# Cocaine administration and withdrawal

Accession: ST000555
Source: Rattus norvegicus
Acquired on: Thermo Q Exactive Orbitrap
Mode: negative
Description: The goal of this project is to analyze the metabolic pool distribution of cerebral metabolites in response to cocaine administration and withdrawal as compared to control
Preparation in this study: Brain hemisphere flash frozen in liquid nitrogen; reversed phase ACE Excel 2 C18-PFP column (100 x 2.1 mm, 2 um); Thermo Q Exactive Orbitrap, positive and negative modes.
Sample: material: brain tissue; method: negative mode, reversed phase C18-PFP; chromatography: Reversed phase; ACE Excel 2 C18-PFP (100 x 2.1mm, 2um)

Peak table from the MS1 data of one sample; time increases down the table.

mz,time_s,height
818.9,335,2.2e4
431.3,335,2.1e4
416.3,335,2.0e4
764.5,335,1.9e4
930.8,335,1.8e4
479.3,335,1.7e4
959.8,335,1.6e4
664.5,335,1.6e4
323.0,335,1.6e4
525.5,335,1.6e4
341.3,335,1.6e4
659.2,335,1.5e4
795.5,335,1.5e4
878.7,335,1.5e4
663.7,335,1.2e4
401.1,335,1.1e4
151.1,335,1.0e4
585.2,335,1.0e4
740.2,335,9.5e3
974.6,335,9.3e3
724.8,335,8.0e3
415.1,335,3.3e4
562.8,335,2.6e4
509.5,335,2.5e4
582.3,335,2.3e4
404.4,335,1.9e4
225.2,335,1.7e4
983.7,335,1.7e4
460.5,335,1.7e4
653.5,335,1.6e4
696.7,335,1.6e4
361.3,335,1.4e4
387.5,335,1.4e4
865.9,335,1.4e4
678.4,335,1.4e4
909.5,335,1.2e4
998.8,335,1.2e4
694.7,335,1.1e4
389.3,335,1.1e4
187.2,335,9.6e3
434.3,335,9.4e3
658.0,335,8.7e3
424.4,335,8.4e3
437.3,335,7.2e3
576.0,335,7.2e3
718.6,336,3.2e4
956.8,336,2.3e4
936.2,336,2.1e4
606.7,336,1.9e4
845.2,336,1.5e4
360.5,336,1.5e4
943.6,336,1.4e4
721.5,336,1.4e4
189.0,336,1.1e4
711.1,336,1.1e4
847.7,336,1.0e4
682.5,336,9.9e3
964.2,336,9.8e3
865.2,336,9.7e3
882.7,336,9.0e3
411.3,336,7.2e3
588.4,336,6.7e3
378.3,336,5.6e3
586.4,336,2.7e4
403.4,336,2.7e4
863.2,336,2.6e4
905.5,336,2.2e4
629.3,336,2.1e4
600.7,336,2.1e4
396.6,336,2.1e4
774.6,336,2.0e4
423.5,336,1.9e4
846.2,336,1.5e4
866.6,336,1.5e4
654.9,336,1.4e4
715.4,336,1.2e4
594.6,336,1.2e4
231.2,336,1.2e4
732.4,336,1.1e4
399.3,336,1.1e4
990.5,336,9.8e3
733.4,336,8.9e3
853.5,336,8.6e3
573.3,336,8.5e3
158.1,336,7.1e3
778.7,336,7.1e3
179.2,336,6.5e3
201.1,336,6.0e3
771.6,336,5.6e3
921.3,337,2.8e4
857.7,337,2.8e4
924.9,337,2.8e4
973.3,337,2.7e4
405.5,337,2.7e4
662.7,337,2.6e4
353.4,337,2.4e4
143.1,337,2.3e4
381.0,337,2.3e4
932.4,337,2.1e4
797.9,337,2.0e4
